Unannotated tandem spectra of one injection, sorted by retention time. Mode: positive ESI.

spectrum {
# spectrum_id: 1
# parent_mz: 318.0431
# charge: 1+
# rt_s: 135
m/z (Th) & Abundance \\
85.0291 & 2 \\
153.0182 & 5 \\
166.0321 & 35 \\
171.0287 & 15 \\
192.0112 & 4 \\
210.0219 & 100 \\
234.0218 & 29 \\
234.9676 & 2 \\
260.0013 & 5 \\
277.0158 & 3 \\
278.0112 & 4 \\
295.0261 & 2 \\
318.0428 & 11 \\
}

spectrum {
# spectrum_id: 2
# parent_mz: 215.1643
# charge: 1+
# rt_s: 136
m/z (Th) & Abundance \\
55.0550 & 4 \\
57.0343 & 11 \\
57.0707 & 3 \\
59.0500 & 7 \\
67.0550 & 7 \\
69.0706 & 5 \\
71.0500 & 3 \\
71.0863 & 32 \\
79.0549 & 5 \\
81.0705 & 15 \\
83.0498 & 39 \\
83.0862 & 4 \\
91.0547 & 3 \\
93.0703 & 6 \\
95.0861 & 7 \\
97.0652 & 3 \\
99.0445 & 3 \\
99.0809 & 37 \\
101.0602 & 100 \\
107.0859 & 3 \\
109.0653 & 2 \\
109.1015 & 9 \\
119.0857 & 3 \\
133.1014 & 2 \\
135.1169 & 7 \\
153.1278 & 2 \\
179.1435 & 2 \\
197.1536 & 2 \\
}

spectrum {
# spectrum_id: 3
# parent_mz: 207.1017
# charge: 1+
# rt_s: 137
m/z (Th) & Abundance \\
91.0546 & 1 \\
105.0339 & 1 \\
105.0704 & 2 \\
107.0496 & 16 \\
117.0702 & 1 \\
119.0494 & 2 \\
121.1014 & 1 \\
133.0286 & 4 \\
133.0650 & 7 \\
133.1011 & 3 \\
143.0854 & 2 \\
145.0650 & 3 \\
146.0725 & 2 \\
147.0441 & 24 \\
147.0803 & 4 \\
151.0390 & 49 \\
159.0805 & 2 \\
161.0608 & 2 \\
161.0961 & 100 \\
163.1117 & 3 \\
171.0804 & 3 \\
173.1074 & 3 \\
179.1066 & 1 \\
189.0910 & 57 \\
207.1016 & 48 \\
}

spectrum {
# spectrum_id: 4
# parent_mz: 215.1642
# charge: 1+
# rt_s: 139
m/z (Th) & Abundance \\
55.0551 & 9 \\
57.0343 & 14 \\
57.0707 & 19 \\
67.0550 & 44 \\
69.0706 & 28 \\
71.0499 & 16 \\
71.0862 & 54 \\
79.0549 & 31 \\
81.0705 & 54 \\
83.0498 & 51 \\
83.0862 & 12 \\
85.0654 & 7 \\
91.0547 & 11 \\
93.0704 & 40 \\
95.0860 & 41 \\
97.0653 & 14 \\
99.0445 & 11 \\
99.0809 & 58 \\
101.0601 & 100 \\
105.0702 & 11 \\
107.0859 & 21 \\
109.1015 & 51 \\
119.0858 & 18 \\
127.1119 & 13 \\
133.1011 & 9 \\
135.1169 & 43 \\
153.1274 & 9 \\
161.1325 & 13 \\
}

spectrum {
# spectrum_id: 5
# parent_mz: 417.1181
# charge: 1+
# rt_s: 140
m/z (Th) & Abundance \\
79.0549 & 1 \\
81.0341 & 5 \\
82.0657 & 1 \\
84.0814 & 3 \\
107.0496 & 2 \\
127.0391 & 4 \\
135.0441 & 100 \\
139.0390 & 13 \\
163.0388 & 3 \\
169.1221 & 3 \\
177.0547 & 1 \\
188.0707 & 1 \\
205.0498 & 1 \\
219.0651 & 5 \\
247.0600 & 2 \\
265.0689 & 1 \\
270.1488 & 1 \\
272.1642 & 2 \\
283.0811 & 58 \\
290.1726 & 1 \\
302.1750 & 1 \\
335.2117 & 2 \\
353.2222 & 5 \\
}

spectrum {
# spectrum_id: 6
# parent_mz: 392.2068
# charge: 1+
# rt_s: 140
m/z (Th) & Abundance \\
71.0500 & 2 \\
71.0863 & 1 \\
149.0234 & 9 \\
150.0267 & 5 \\
175.0394 & 1 \\
201.0909 & 3 \\
215.0698 & 2 \\
217.0860 & 2 \\
219.1015 & 17 \\
228.1017 & 1 \\
229.0862 & 2 \\
233.0812 & 2 \\
243.1372 & 1 \\
253.1220 & 1 \\
270.1493 & 1 \\
271.1327 & 22 \\
289.1433 & 100 \\
296.1281 & 5 \\
338.1744 & 3 \\
356.1855 & 3 \\
374.1954 & 2 \\
}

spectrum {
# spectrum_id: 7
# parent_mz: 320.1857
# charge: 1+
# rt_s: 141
m/z (Th) & Abundance \\
70.0659 & 1 \\
71.0498 & 2 \\
173.0961 & 1 \\
175.0387 & 1 \\
187.0754 & 3 \\
201.0907 & 3 \\
212.0166 & 1 \\
215.0700 & 3 \\
217.0857 & 3 \\
219.1014 & 17 \\
229.0858 & 11 \\
233.0807 & 2 \\
271.1326 & 27 \\
289.1432 & 100 \\
}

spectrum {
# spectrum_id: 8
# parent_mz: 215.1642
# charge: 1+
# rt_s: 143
m/z (Th) & Abundance \\
55.0551 & 18 \\
57.0343 & 17 \\
57.0707 & 42 \\
67.0550 & 79 \\
69.0706 & 57 \\
71.0498 & 25 \\
71.0862 & 52 \\
79.0549 & 69 \\
81.0705 & 100 \\
83.0498 & 54 \\
83.0861 & 26 \\
85.0653 & 15 \\
91.0547 & 27 \\
93.0704 & 79 \\
95.0860 & 68 \\
97.0652 & 25 \\
99.0445 & 21 \\
99.0809 & 51 \\
101.0601 & 92 \\
105.0703 & 21 \\
107.0859 & 40 \\
109.1015 & 98 \\
119.0858 & 39 \\
127.1117 & 19 \\
133.1011 & 16 \\
135.1169 & 84 \\
153.1273 & 17 \\
161.1324 & 20 \\
}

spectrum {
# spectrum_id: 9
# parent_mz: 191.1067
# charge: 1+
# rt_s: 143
m/z (Th) & Abundance \\
59.0500 & 5 \\
71.0499 & 1 \\
103.0544 & 2 \\
105.0704 & 1 \\
107.0496 & 5 \\
113.9639 & 1 \\
117.0702 & 2 \\
121.0651 & 6 \\
131.0493 & 4 \\
133.0649 & 19 \\
135.0441 & 81 \\
144.0570 & 5 \\
145.0648 & 27 \\
145.1012 & 4 \\
147.0804 & 5 \\
149.0597 & 11 \\
155.0855 & 1 \\
158.0728 & 2 \\
161.0960 & 2 \\
173.0961 & 17 \\
191.1066 & 100 \\
}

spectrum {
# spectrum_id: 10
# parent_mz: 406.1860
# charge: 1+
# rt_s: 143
m/z (Th) & Abundance \\
173.0961 & 19 \\
185.0961 & 10 \\
187.0753 & 37 \\
213.0913 & 14 \\
216.1018 & 15 \\
218.1175 & 8 \\
227.1428 & 6 \\
230.0447 & 13 \\
230.1175 & 23 \\
255.1380 & 11 \\
256.1330 & 35 \\
268.0970 & 7 \\
270.1124 & 13 \\
272.0918 & 11 \\
272.1643 & 31 \\
282.1125 & 100 \\
286.1070 & 15 \\
296.1645 & 7 \\
298.1803 & 28 \\
300.1230 & 28 \\
304.1181 & 7 \\
314.1026 & 9 \\
324.1593 & 65 \\
328.1173 & 14 \\
342.1699 & 49 \\
360.1796 & 8 \\
370.1645 & 14 \\
388.1758 & 7 \\
}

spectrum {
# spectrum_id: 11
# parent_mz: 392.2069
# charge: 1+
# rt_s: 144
m/z (Th) & Abundance \\
71.0499 & 1 \\
71.0863 & 2 \\
149.0235 & 10 \\
150.0268 & 5 \\
173.0961 & 1 \\
175.0392 & 1 \\
201.0911 & 3 \\
215.0704 & 3 \\
217.0861 & 2 \\
219.1017 & 16 \\
229.0864 & 2 \\
233.0810 & 2 \\
243.1372 & 1 \\
253.1226 & 1 \\
270.1490 & 1 \\
271.1330 & 22 \\
289.1435 & 100 \\
296.1283 & 6 \\
338.1753 & 3 \\
356.1857 & 4 \\
374.1955 & 3 \\
}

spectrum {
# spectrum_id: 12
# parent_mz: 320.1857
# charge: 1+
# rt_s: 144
m/z (Th) & Abundance \\
71.0498 & 2 \\
173.0964 & 1 \\
175.0392 & 1 \\
187.0754 & 3 \\
201.0909 & 3 \\
215.0703 & 2 \\
217.0859 & 3 \\
219.1016 & 18 \\
229.0859 & 14 \\
233.0808 & 2 \\
271.1328 & 28 \\
289.1433 & 100 \\
}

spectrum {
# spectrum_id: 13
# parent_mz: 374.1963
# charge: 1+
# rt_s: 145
m/z (Th) & Abundance \\
86.0608 & 4 \\
87.0447 & 3 \\
173.0963 & 12 \\
185.0959 & 5 \\
187.0755 & 27 \\
211.0755 & 6 \\
213.0917 & 5 \\
218.1177 & 6 \\
227.1438 & 5 \\
228.1019 & 18 \\
230.1177 & 12 \\
253.1224 & 10 \\
255.1384 & 4 \\
256.1333 & 22 \\
268.1333 & 100 \\
270.1491 & 15 \\
272.1641 & 11 \\
284.1284 & 9 \\
288.1595 & 10 \\
294.1853 & 5 \\
296.1282 & 60 \\
302.1388 & 9 \\
310.1801 & 39 \\
314.1391 & 8 \\
328.1909 & 59 \\
338.1751 & 29 \\
356.1859 & 26 \\
374.1958 & 10 \\
}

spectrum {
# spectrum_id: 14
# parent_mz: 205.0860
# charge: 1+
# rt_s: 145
m/z (Th) & Abundance \\
55.0187 & 1 \\
91.0547 & 2 \\
105.0702 & 2 \\
115.0543 & 3 \\
119.0858 & 10 \\
128.0621 & 2 \\
131.0492 & 1 \\
131.0857 & 23 \\
133.0650 & 1 \\
141.0700 & 9 \\
144.0569 & 5 \\
145.0649 & 6 \\
149.0235 & 4 \\
151.0392 & 2 \\
159.0449 & 2 \\
159.0805 & 36 \\
161.0963 & 4 \\
169.0645 & 13 \\
169.0766 & 2 \\
171.0919 & 2 \\
187.0755 & 100 \\
205.0861 & 32 \\
}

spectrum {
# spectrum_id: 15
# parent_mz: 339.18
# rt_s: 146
m/z (Th) & Abundance \\
70.0659 & 2 \\
71.0863 & 21 \\
81.0342 & 10 \\
86.0608 & 2 \\
95.0496 & 2 \\
97.0288 & 2 \\
99.0810 & 18 \\
113.0600 & 2 \\
121.0649 & 3 \\
127.0392 & 28 \\
139.0391 & 100 \\
151.1117 & 3 \\
153.0549 & 6 \\
163.0390 & 78 \\
165.0546 & 3 \\
165.1277 & 4 \\
179.0704 & 59 \\
181.0496 & 45 \\
189.0546 & 14 \\
203.0701 & 12 \\
205.0861 & 31 \\
207.0652 & 9 \\
215.0699 & 6 \\
219.1376 & 2 \\
223.0965 & 34 \\
225.0753 & 3 \\
285.1495 & 4 \\
303.1591 & 6 \\
}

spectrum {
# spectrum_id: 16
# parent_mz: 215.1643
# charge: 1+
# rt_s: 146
m/z (Th) & Abundance \\
55.0551 & 15 \\
57.0707 & 38 \\
67.0550 & 78 \\
69.0707 & 58 \\
71.0499 & 21 \\
71.0863 & 30 \\
79.0549 & 58 \\
81.0706 & 100 \\
83.0498 & 35 \\
83.0863 & 24 \\
85.0655 & 14 \\
91.0548 & 22 \\
93.0704 & 78 \\
95.0861 & 77 \\
97.0653 & 27 \\
99.0446 & 27 \\
99.0810 & 27 \\
101.0602 & 42 \\
105.0703 & 24 \\
107.0860 & 37 \\
109.1016 & 100 \\
119.0858 & 40 \\
121.1013 & 15 \\
127.1120 & 20 \\
133.1014 & 15 \\
135.1169 & 86 \\
153.1273 & 19 \\
161.1326 & 22 \\
}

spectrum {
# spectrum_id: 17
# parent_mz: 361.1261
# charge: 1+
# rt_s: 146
m/z (Th) & Abundance \\
70.0657 & 3 \\
86.0605 & 1 \\
113.0598 & 1 \\
128.0707 & 1 \\
155.0317 & 4 \\
203.0315 & 1 \\
229.0835 & 100 \\
247.0576 & 94 \\
269.1360 & 3 \\
299.1257 & 6 \\
317.1356 & 7 \\
343.1521 & 10 \\
361.1235 & 9 \\
}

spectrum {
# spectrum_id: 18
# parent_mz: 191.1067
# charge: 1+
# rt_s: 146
m/z (Th) & Abundance \\
59.0500 & 2 \\
71.0499 & 1 \\
107.0495 & 2 \\
117.0704 & 1 \\
121.0650 & 5 \\
131.0495 & 2 \\
133.0649 & 7 \\
135.0442 & 90 \\
144.0571 & 2 \\
145.0649 & 12 \\
145.1013 & 2 \\
147.0804 & 2 \\
149.0598 & 6 \\
173.0960 & 7 \\
191.1067 & 100 \\
}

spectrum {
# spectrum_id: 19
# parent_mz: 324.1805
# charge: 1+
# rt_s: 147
m/z (Th) & Abundance \\
71.0498 & 1 \\
173.0959 & 1 \\
201.0909 & 2 \\
215.0698 & 2 \\
217.0851 & 2 \\
219.1016 & 14 \\
229.0857 & 4 \\
233.0813 & 1 \\
271.1328 & 19 \\
289.1433 & 100 \\
}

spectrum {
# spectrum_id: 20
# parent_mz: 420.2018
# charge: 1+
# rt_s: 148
m/z (Th) & Abundance \\
171.0803 & 3 \\
173.0960 & 14 \\
185.0962 & 16 \\
187.0753 & 25 \\
201.0906 & 5 \\
213.0909 & 21 \\
216.1019 & 4 \\
227.1429 & 14 \\
230.1177 & 6 \\
254.1172 & 4 \\
255.1379 & 22 \\
256.1332 & 10 \\
268.1331 & 92 \\
271.1567 & 3 \\
272.1643 & 20 \\
273.1481 & 8 \\
296.1279 & 16 \\
300.1223 & 7 \\
302.1387 & 11 \\
310.1799 & 100 \\
314.1385 & 27 \\
328.1906 & 58 \\
338.1745 & 15 \\
356.1855 & 56 \\
366.1694 & 3 \\
374.1962 & 13 \\
384.1801 & 10 \\
402.1901 & 3 \\
}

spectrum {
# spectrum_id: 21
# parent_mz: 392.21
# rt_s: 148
m/z (Th) & Abundance \\
57.0707 & 7 \\
70.0661 & 2 \\
71.0498 & 2 \\
71.0863 & 8 \\
72.0896 & 2 \\
86.0605 & 2 \\
116.0708 & 2 \\
128.0708 & 2 \\
139.0390 & 4 \\
149.0234 & 57 \\
150.0267 & 30 \\
153.9993 & 2 \\
201.0911 & 3 \\
208.0967 & 9 \\
215.0699 & 2 \\
217.0863 & 2 \\
219.1015 & 18 \\
253.1229 & 2 \\
254.1020 & 4 \\
268.1331 & 4 \\
271.1326 & 22 \\
289.1432 & 100 \\
296.1285 & 5 \\
310.1795 & 2 \\
328.1910 & 4 \\
338.1758 & 3 \\
356.1849 & 4 \\
374.1960 & 3 \\
}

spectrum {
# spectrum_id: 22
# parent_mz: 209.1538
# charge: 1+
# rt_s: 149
m/z (Th) & Abundance \\
67.0550 & 11 \\
69.0707 & 37 \\
79.0549 & 28 \\
81.0705 & 20 \\
91.0547 & 17 \\
93.0704 & 71 \\
95.0497 & 12 \\
95.0860 & 13 \\
105.0703 & 14 \\
107.0496 & 100 \\
107.0859 & 34 \\
117.0703 & 11 \\
119.0858 & 10 \\
121.0650 & 94 \\
121.1014 & 24 \\
123.0808 & 10 \\
131.0856 & 22 \\
133.1013 & 12 \\
135.0805 & 86 \\
139.0754 & 65 \\
145.1013 & 8 \\
147.1169 & 10 \\
149.0961 & 10 \\
149.1324 & 8 \\
163.1484 & 7 \\
173.1324 & 12 \\
191.1431 & 75 \\
209.1536 & 63 \\
}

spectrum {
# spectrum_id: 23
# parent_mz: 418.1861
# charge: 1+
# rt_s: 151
m/z (Th) & Abundance \\
135.0443 & 4 \\
173.0956 & 4 \\
185.0960 & 6 \\
211.0771 & 6 \\
216.1019 & 5 \\
227.1429 & 10 \\
228.1017 & 29 \\
253.1223 & 9 \\
254.1175 & 11 \\
266.1174 & 100 \\
268.1335 & 4 \\
270.1488 & 22 \\
271.1316 & 6 \\
282.1127 & 6 \\
288.1588 & 5 \\
289.1434 & 8 \\
294.1122 & 54 \\
300.1229 & 18 \\
308.1641 & 59 \\
312.1228 & 61 \\
326.1750 & 27 \\
328.1182 & 5 \\
336.1594 & 16 \\
340.1175 & 17 \\
354.1698 & 40 \\
372.1801 & 15 \\
382.1656 & 6 \\
400.1748 & 5 \\
}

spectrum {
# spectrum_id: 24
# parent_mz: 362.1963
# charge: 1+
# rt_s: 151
m/z (Th) & Abundance \\
133.1010 & 2 \\
159.1168 & 4 \\
173.0961 & 18 \\
176.0710 & 3 \\
185.0960 & 2 \\
186.0549 & 28 \\
187.0753 & 41 \\
188.0707 & 3 \\
213.0907 & 2 \\
218.1170 & 2 \\
227.1427 & 2 \\
228.1017 & 41 \\
229.1589 & 3 \\
230.0874 & 3 \\
230.1175 & 28 \\
242.1174 & 100 \\
246.1124 & 80 \\
272.1281 & 10 \\
272.1642 & 8 \\
284.1283 & 36 \\
284.1643 & 88 \\
288.1223 & 5 \\
290.1387 & 8 \\
302.1391 & 14 \\
302.1749 & 63 \\
326.1749 & 16 \\
344.1855 & 30 \\
362.1975 & 5 \\
}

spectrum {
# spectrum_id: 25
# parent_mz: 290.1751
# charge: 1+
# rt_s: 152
m/z (Th) & Abundance \\
131.0492 & 2 \\
173.0960 & 19 \\
174.0547 & 5 \\
187.0753 & 32 \\
202.0943 & 1 \\
218.1174 & 18 \\
220.1051 & 1 \\
229.1588 & 3 \\
230.1174 & 100 \\
232.1327 & 1 \\
272.1378 & 2 \\
272.1641 & 33 \\
290.1753 & 2 \\
}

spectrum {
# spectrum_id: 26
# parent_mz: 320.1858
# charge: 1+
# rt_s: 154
m/z (Th) & Abundance \\
70.0659 & 1 \\
139.0390 & 3 \\
185.0966 & 2 \\
187.0754 & 25 \\
199.0750 & 3 \\
211.0753 & 4 \\
216.1018 & 19 \\
217.0878 & 1 \\
217.1096 & 2 \\
218.1174 & 10 \\
219.1008 & 5 \\
228.1019 & 58 \\
229.0856 & 4 \\
230.1170 & 5 \\
231.1017 & 5 \\
243.1014 & 23 \\
246.1125 & 6 \\
253.1217 & 7 \\
255.1253 & 1 \\
260.1281 & 22 \\
270.1487 & 65 \\
271.1326 & 16 \\
285.1484 & 6 \\
288.1593 & 100 \\
289.1431 & 18 \\
302.1749 & 8 \\
303.1593 & 7 \\
320.1868 & 5 \\
}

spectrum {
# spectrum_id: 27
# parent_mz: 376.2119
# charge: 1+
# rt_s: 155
m/z (Th) & Abundance \\
86.0606 & 7 \\
171.0804 & 7 \\
173.0960 & 25 \\
185.0960 & 42 \\
187.0752 & 32 \\
199.1481 & 4 \\
201.0910 & 12 \\
213.0909 & 97 \\
215.1070 & 3 \\
227.1428 & 37 \\
230.1170 & 6 \\
237.1272 & 6 \\
255.1377 & 100 \\
268.1326 & 4 \\
270.1488 & 7 \\
272.1640 & 8 \\
273.1481 & 11 \\
280.1331 & 11 \\
286.1434 & 26 \\
298.1435 & 41 \\
304.1546 & 5 \\
312.1950 & 5 \\
316.1542 & 5 \\
322.1797 & 21 \\
330.2059 & 3 \\
340.1904 & 61 \\
358.2008 & 29 \\
376.2111 & 4 \\
}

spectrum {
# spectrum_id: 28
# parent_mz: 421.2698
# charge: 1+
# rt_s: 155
m/z (Th) & Abundance \\
86.0606 & 5 \\
154.1222 & 3 \\
173.0961 & 13 \\
185.0962 & 10 \\
187.0753 & 18 \\
201.0912 & 5 \\
213.0908 & 43 \\
215.1071 & 2 \\
227.1427 & 18 \\
255.1377 & 100 \\
256.1398 & 3 \\
268.1325 & 3 \\
269.1368 & 6 \\
272.1636 & 5 \\
273.1473 & 18 \\
280.1327 & 6 \\
286.1433 & 13 \\
298.1435 & 43 \\
304.1543 & 7 \\
311.1826 & 8 \\
316.1544 & 10 \\
322.1792 & 13 \\
329.1931 & 5 \\
340.1904 & 79 \\
357.1878 & 5 \\
357.2267 & 3 \\
358.2008 & 92 \\
376.2115 & 33 \\
}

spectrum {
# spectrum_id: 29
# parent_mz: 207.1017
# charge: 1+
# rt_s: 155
m/z (Th) & Abundance \\
91.0548 & 1 \\
105.0339 & 1 \\
105.0703 & 2 \\
107.0496 & 15 \\
117.0702 & 1 \\
119.0495 & 2 \\
121.1015 & 2 \\
133.0286 & 5 \\
133.0650 & 6 \\
133.1013 & 4 \\
143.0862 & 1 \\
145.0648 & 3 \\
145.1011 & 1 \\
146.0729 & 2 \\
147.0442 & 25 \\
147.0805 & 4 \\
151.0391 & 48 \\
159.0806 & 2 \\
161.0607 & 2 \\
161.0962 & 100 \\
163.1118 & 3 \\
171.0804 & 3 \\
173.1075 & 3 \\
179.1068 & 1 \\
189.0911 & 60 \\
207.1017 & 44 \\
}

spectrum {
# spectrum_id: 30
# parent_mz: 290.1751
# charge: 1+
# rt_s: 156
m/z (Th) & Abundance \\
131.0494 & 2 \\
173.0962 & 20 \\
174.0548 & 5 \\
187.0755 & 31 \\
187.1116 & 1 \\
218.1177 & 18 \\
229.1582 & 3 \\
230.1177 & 100 \\
272.1646 & 34 \\
290.1754 & 2 \\
}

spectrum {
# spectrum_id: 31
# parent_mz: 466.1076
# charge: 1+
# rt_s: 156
m/z (Th) & Abundance \\
216.0236 & 2 \\
232.9899 & 4 \\
260.0125 & 12 \\
261.0210 & 14 \\
273.9920 & 5 \\
278.0232 & 7 \\
279.0315 & 11 \\
297.0423 & 3 \\
362.9946 & 7 \\
375.0685 & 5 \\
376.0028 & 22 \\
387.0683 & 2 \\
388.0387 & 3 \\
389.0430 & 6 \\
391.0634 & 4 \\
392.0333 & 7 \\
393.0775 & 4 \\
401.0467 & 47 \\
405.0417 & 55 \\
406.0477 & 2 \\
407.0952 & 3 \\
412.0745 & 3 \\
415.0617 & 10 \\
419.0573 & 23 \\
423.0522 & 14 \\
430.0862 & 100 \\
448.0967 & 35 \\
466.1068 & 9 \\
}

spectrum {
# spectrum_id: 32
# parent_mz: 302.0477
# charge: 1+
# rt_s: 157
m/z (Th) & Abundance \\
139.0392 & 1 \\
140.0428 & 1 \\
218.0269 & 1 \\
218.9741 & 8 \\
219.9821 & 1 \\
233.0255 & 1 \\
236.9847 & 6 \\
243.0096 & 3 \\
261.0210 & 83 \\
279.0316 & 100 \\
284.0379 & 1 \\
297.0422 & 45 \\
302.0482 & 3 \\
}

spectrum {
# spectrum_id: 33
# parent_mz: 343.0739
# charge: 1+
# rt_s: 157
m/z (Th) & Abundance \\
114.0551 & 2 \\
121.0649 & 4 \\
135.0440 & 6 \\
145.0644 & 1 \\
145.1010 & 3 \\
146.1042 & 2 \\
147.0803 & 4 \\
148.0839 & 3 \\
149.0956 & 2 \\
158.0450 & 2 \\
161.0591 & 3 \\
173.0958 & 8 \\
174.0995 & 9 \\
177.0911 & 2 \\
189.0909 & 3 \\
202.1308 & 2 \\
218.9736 & 3 \\
236.9842 & 3 \\
255.0649 & 2 \\
261.0207 & 51 \\
274.0275 & 2 \\
279.0312 & 100 \\
279.0974 & 2 \\
289.0164 & 2 \\
293.0463 & 3 \\
297.0418 & 67 \\
302.0476 & 11 \\
307.0256 & 4 \\
}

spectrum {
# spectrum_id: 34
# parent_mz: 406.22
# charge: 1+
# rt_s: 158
m/z (Th) & Abundance \\
139.0387 & 6 \\
187.0751 & 11 \\
199.0747 & 7 \\
211.0748 & 17 \\
216.1021 & 5 \\
222.1118 & 12 \\
225.1271 & 5 \\
228.1013 & 27 \\
231.1010 & 8 \\
243.1011 & 29 \\
253.1218 & 36 \\
256.1324 & 11 \\
268.1363 & 14 \\
270.1482 & 26 \\
271.1322 & 42 \\
284.1275 & 20 \\
285.1479 & 38 \\
288.1585 & 14 \\
294.1848 & 6 \\
296.1275 & 89 \\
302.1380 & 25 \\
303.1584 & 55 \\
310.1796 & 10 \\
314.1380 & 19 \\
338.1742 & 61 \\
356.1847 & 100 \\
374.1952 & 75 \\
406.2218 & 5 \\
}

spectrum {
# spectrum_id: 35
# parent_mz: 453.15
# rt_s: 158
m/z (Th) & Abundance \\
85.0289 & 2 \\
133.0283 & 1 \\
135.0438 & 14 \\
151.0387 & 3 \\
161.0230 & 3 \\
175.0385 & 1 \\
177.0179 & 2 \\
179.0335 & 8 \\
189.0543 & 2 \\
191.1062 & 100 \\
193.0491 & 2 \\
195.0280 & 2 \\
203.0334 & 6 \\
217.0491 & 8 \\
221.0439 & 14 \\
223.0232 & 3 \\
245.0441 & 4 \\
263.0544 & 6 \\
}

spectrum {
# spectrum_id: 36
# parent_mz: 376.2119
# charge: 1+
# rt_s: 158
m/z (Th) & Abundance \\
86.0605 & 6 \\
171.0797 & 6 \\
173.0960 & 29 \\
185.0960 & 41 \\
187.0751 & 32 \\
199.1480 & 4 \\
201.0915 & 13 \\
213.0907 & 100 \\
215.1071 & 3 \\
218.1173 & 3 \\
227.1426 & 38 \\
230.1169 & 5 \\
237.1275 & 6 \\
255.1376 & 100 \\
270.1482 & 6 \\
272.1644 & 7 \\
273.1481 & 10 \\
280.1331 & 12 \\
286.1432 & 23 \\
298.1433 & 41 \\
304.1540 & 6 \\
312.1936 & 3 \\
316.1546 & 4 \\
322.1795 & 18 \\
330.2041 & 5 \\
340.1902 & 59 \\
358.2007 & 26 \\
376.2107 & 5 \\
}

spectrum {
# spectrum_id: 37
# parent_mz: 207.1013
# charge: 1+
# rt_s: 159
m/z (Th) & Abundance \\
91.0549 & 1 \\
105.0704 & 2 \\
107.0497 & 14 \\
117.0706 & 1 \\
119.0495 & 2 \\
121.1013 & 2 \\
133.0287 & 4 \\
133.0651 & 7 \\
133.1015 & 5 \\
143.0858 & 2 \\
145.0649 & 3 \\
146.0731 & 2 \\
147.0443 & 23 \\
147.0806 & 4 \\
151.0392 & 44 \\
159.0810 & 2 \\
161.0609 & 2 \\
161.0963 & 100 \\
163.1120 & 3 \\
171.0804 & 3 \\
173.1079 & 3 \\
179.1068 & 1 \\
189.0913 & 52 \\
207.1019 & 44 \\
}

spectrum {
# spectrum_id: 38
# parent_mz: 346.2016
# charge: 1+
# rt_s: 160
m/z (Th) & Abundance \\
55.0551 & 7 \\
57.0344 & 11 \\
96.0449 & 10 \\
105.0706 & 6 \\
113.0965 & 13 \\
119.0858 & 13 \\
126.0552 & 12 \\
144.0658 & 12 \\
145.0645 & 6 \\
145.1013 & 39 \\
147.0806 & 18 \\
149.0959 & 7 \\
155.0857 & 9 \\
156.1021 & 31 \\
158.0724 & 7 \\
168.1024 & 7 \\
173.0963 & 100 \\
175.1118 & 10 \\
178.1229 & 7 \\
183.1170 & 26 \\
185.1329 & 8 \\
203.1425 & 6 \\
211.1119 & 22 \\
213.1280 & 7 \\
282.0344 & 6 \\
282.1854 & 7 \\
310.1801 & 8 \\
328.1906 & 6 \\
}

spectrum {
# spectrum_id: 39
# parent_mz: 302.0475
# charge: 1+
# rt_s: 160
m/z (Th) & Abundance \\
139.0393 & 1 \\
218.9742 & 8 \\
219.9813 & 2 \\
233.0267 & 1 \\
236.9846 & 7 \\
243.0099 & 3 \\
256.1324 & 1 \\
261.0210 & 86 \\
279.0316 & 100 \\
284.0373 & 1 \\
297.0421 & 47 \\
302.0475 & 2 \\
}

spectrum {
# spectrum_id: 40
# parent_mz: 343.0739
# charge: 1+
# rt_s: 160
m/z (Th) & Abundance \\
114.0551 & 1 \\
121.0651 & 4 \\
135.0441 & 3 \\
146.1044 & 2 \\
147.0807 & 2 \\
149.0959 & 3 \\
173.0960 & 4 \\
174.0997 & 4 \\
179.0703 & 3 \\
189.0912 & 2 \\
197.0596 & 5 \\
216.1750 & 2 \\
218.9748 & 2 \\
225.0544 & 6 \\
236.9847 & 3 \\
243.0655 & 3 \\
244.9901 & 2 \\
261.0210 & 48 \\
279.0316 & 100 \\
289.0162 & 2 \\
293.0490 & 2 \\
297.0421 & 67 \\
302.0474 & 10 \\
307.0261 & 3 \\
320.0590 & 2 \\
}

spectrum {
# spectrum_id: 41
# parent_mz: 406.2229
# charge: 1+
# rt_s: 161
m/z (Th) & Abundance \\
139.0391 & 7 \\
173.0964 & 9 \\
187.0750 & 32 \\
199.0754 & 8 \\
211.0756 & 18 \\
222.1130 & 14 \\
228.1020 & 34 \\
230.1182 & 7 \\
243.1014 & 29 \\
253.1223 & 29 \\
256.1326 & 17 \\
268.1340 & 70 \\
270.1483 & 21 \\
271.1328 & 44 \\
272.1640 & 8 \\
284.1284 & 22 \\
285.1486 & 39 \\
288.1601 & 13 \\
294.1852 & 7 \\
296.1285 & 99 \\
302.1389 & 29 \\
303.1591 & 49 \\
310.1804 & 41 \\
314.1384 & 25 \\
328.1908 & 64 \\
338.1750 & 60 \\
356.1857 & 100 \\
374.1964 & 84 \\
}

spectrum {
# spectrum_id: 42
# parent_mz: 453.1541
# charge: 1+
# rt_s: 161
m/z (Th) & Abundance \\
70.0657 & 1 \\
85.0291 & 2 \\
128.0706 & 1 \\
133.0288 & 1 \\
135.0442 & 15 \\
139.0393 & 1 \\
151.0390 & 3 \\
161.0233 & 3 \\
177.0187 & 2 \\
179.0340 & 9 \\
189.0544 & 2 \\
189.0913 & 1 \\
191.1067 & 100 \\
193.0494 & 2 \\
195.0290 & 2 \\
203.0339 & 5 \\
203.1069 & 1 \\
217.0496 & 8 \\
221.0445 & 18 \\
223.0238 & 4 \\
245.0443 & 5 \\
263.0548 & 6 \\
361.0728 & 1 \\
}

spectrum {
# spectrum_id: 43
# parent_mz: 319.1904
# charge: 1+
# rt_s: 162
m/z (Th) & Abundance \\
67.0552 & 1 \\
71.0863 & 7 \\
81.0343 & 100 \\
83.0500 & 4 \\
99.0811 & 5 \\
107.0497 & 56 \\
109.1019 & 2 \\
121.0652 & 18 \\
133.0651 & 2 \\
135.0807 & 1 \\
141.0911 & 2 \\
145.0651 & 5 \\
147.0808 & 2 \\
157.0653 & 2 \\
159.0806 & 5 \\
175.0759 & 4 \\
187.0756 & 8 \\
259.1166 & 2 \\
}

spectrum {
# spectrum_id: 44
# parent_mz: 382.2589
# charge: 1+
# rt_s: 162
m/z (Th) & Abundance \\
70.0659 & 2 \\
71.0863 & 1 \\
81.0343 & 100 \\
83.0501 & 2 \\
86.0606 & 2 \\
99.0811 & 3 \\
107.0498 & 21 \\
113.0605 & 2 \\
189.0913 & 1 \\
191.0314 & 2 \\
200.0681 & 13 \\
216.0627 & 2 \\
222.1853 & 2 \\
364.2012 & 2 \\
}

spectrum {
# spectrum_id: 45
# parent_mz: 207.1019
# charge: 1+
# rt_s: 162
m/z (Th) & Abundance \\
71.0499 & 1 \\
91.0546 & 2 \\
93.0703 & 1 \\
105.0338 & 1 \\
105.0703 & 2 \\
107.0496 & 15 \\
117.0702 & 1 \\
119.0497 & 2 \\
121.1016 & 2 \\
133.0285 & 4 \\
133.0649 & 7 \\
133.1013 & 4 \\
143.0853 & 2 \\
145.0650 & 3 \\
145.1012 & 1 \\
146.0727 & 2 \\
147.0441 & 24 \\
147.0805 & 4 \\
151.0391 & 47 \\
159.0808 & 2 \\
161.0607 & 2 \\
161.0962 & 100 \\
163.1118 & 3 \\
171.0804 & 2 \\
173.1078 & 4 \\
179.1066 & 1 \\
189.0911 & 55 \\
207.1017 & 43 \\
}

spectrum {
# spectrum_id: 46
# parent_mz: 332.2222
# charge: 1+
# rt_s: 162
m/z (Th) & Abundance \\
55.0551 & 7 \\
93.0704 & 8 \\
96.0450 & 6 \\
105.0704 & 10 \\
107.0860 & 11 \\
109.1016 & 5 \\
117.0702 & 13 \\
119.0859 & 12 \\
121.1015 & 6 \\
126.0553 & 12 \\
131.0857 & 28 \\
133.1013 & 28 \\
135.1172 & 6 \\
144.0659 & 6 \\
147.1169 & 15 \\
156.1026 & 6 \\
157.1013 & 8 \\
159.1169 & 100 \\
169.1013 & 6 \\
171.1168 & 5 \\
177.1277 & 6 \\
178.1225 & 8 \\
185.1326 & 7 \\
197.1327 & 44 \\
199.1484 & 5 \\
215.1431 & 6 \\
281.0696 & 11 \\
332.2222 & 8 \\
}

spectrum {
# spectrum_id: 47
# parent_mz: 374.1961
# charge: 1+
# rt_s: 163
m/z (Th) & Abundance \\
114.0554 & 10 \\
119.0859 & 21 \\
140.0340 & 5 \\
145.1013 & 21 \\
147.0806 & 23 \\
158.0450 & 9 \\
171.0806 & 6 \\
173.0963 & 39 \\
173.1322 & 8 \\
183.1164 & 7 \\
185.0961 & 6 \\
187.0754 & 30 \\
201.1277 & 16 \\
211.1113 & 9 \\
228.1028 & 8 \\
230.1176 & 11 \\
253.1236 & 9 \\
256.1334 & 18 \\
268.1334 & 100 \\
270.1480 & 9 \\
272.1645 & 11 \\
284.1281 & 6 \\
296.1287 & 34 \\
310.1803 & 49 \\
314.1392 & 8 \\
328.1909 & 63 \\
338.1747 & 18 \\
356.1852 & 17 \\
}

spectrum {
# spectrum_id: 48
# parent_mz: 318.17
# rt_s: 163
m/z (Th) & Abundance \\
131.0494 & 4 \\
145.1007 & 1 \\
156.0442 & 2 \\
166.0322 & 1 \\
171.0805 & 1 \\
173.0963 & 31 \\
174.0550 & 8 \\
185.0963 & 17 \\
187.0755 & 26 \\
202.1232 & 1 \\
210.0219 & 3 \\
212.1071 & 6 \\
213.0911 & 14 \\
218.1176 & 7 \\
227.1431 & 1 \\
229.1588 & 5 \\
230.1178 & 47 \\
239.0136 & 2 \\
246.1124 & 4 \\
255.1376 & 1 \\
258.1127 & 100 \\
272.1645 & 9 \\
277.0658 & 2 \\
295.0758 & 2 \\
300.1594 & 10 \\
}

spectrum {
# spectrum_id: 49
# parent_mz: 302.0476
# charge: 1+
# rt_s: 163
m/z (Th) & Abundance \\
107.0492 & 1 \\
147.1170 & 3 \\
218.9741 & 7 \\
219.9820 & 2 \\
233.0264 & 1 \\
236.9847 & 7 \\
243.0099 & 3 \\
261.0210 & 81 \\
279.0316 & 100 \\
284.0377 & 1 \\
297.0421 & 47 \\
302.0475 & 3 \\
}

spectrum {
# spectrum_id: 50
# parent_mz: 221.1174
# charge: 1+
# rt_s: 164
m/z (Th) & Abundance \\
57.0709 & 1 \\
91.0549 & 1 \\
105.0702 & 2 \\
107.0497 & 2 \\
119.0497 & 2 \\
121.0651 & 7 \\
133.0650 & 9 \\
143.0857 & 2 \\
145.0651 & 1 \\
146.0726 & 1 \\
147.0443 & 2 \\
147.0805 & 7 \\
159.0806 & 5 \\
160.0883 & 5 \\
161.0241 & 1 \\
161.0598 & 49 \\
161.0960 & 11 \\
161.1322 & 1 \\
162.1040 & 4 \\
165.0549 & 3 \\
173.0962 & 2 \\
175.1119 & 100 \\
177.1278 & 1 \\
185.0962 & 3 \\
203.1068 & 46 \\
221.1173 & 14 \\
}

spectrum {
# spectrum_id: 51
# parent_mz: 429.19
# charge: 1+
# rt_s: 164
m/z (Th) & Abundance \\
57.0707 & 2 \\
67.0550 & 2 \\
81.0342 & 1 \\
81.0705 & 2 \\
85.0655 & 2 \\
93.0706 & 11 \\
107.0496 & 1 \\
107.0859 & 1 \\
109.0652 & 3 \\
120.0810 & 2 \\
135.0443 & 13 \\
139.0391 & 2 \\
161.0600 & 3 \\
179.0704 & 27 \\
191.1068 & 100 \\
203.1064 & 2 \\
221.0809 & 17 \\
237.0912 & 2 \\
257.1537 & 2 \\
273.1498 & 2 \\
275.1639 & 5 \\
302.1871 & 2 \\
339.1608 & 1 \\
396.1775 & 1 \\
397.1816 & 27 \\
}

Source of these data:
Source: Penicillium sp.
MS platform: Q-Exactive Plus
Preparation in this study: Q-Exactive Plus, data-dependent MS2, positive mode.
Study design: Penicillium sp. was grown on potato dextrose broth that had been depleted by solid-phase extraction, over successive generations. The design probes how depleted medium affects metabolite production.
Medium: potato dextrose broth, SPE-depleted
Method: Q-Exactive Plus, ddMS2, positive mode
Study: Penicillium sp SPE DepletedMedia
Keywords: Penicillium
Repository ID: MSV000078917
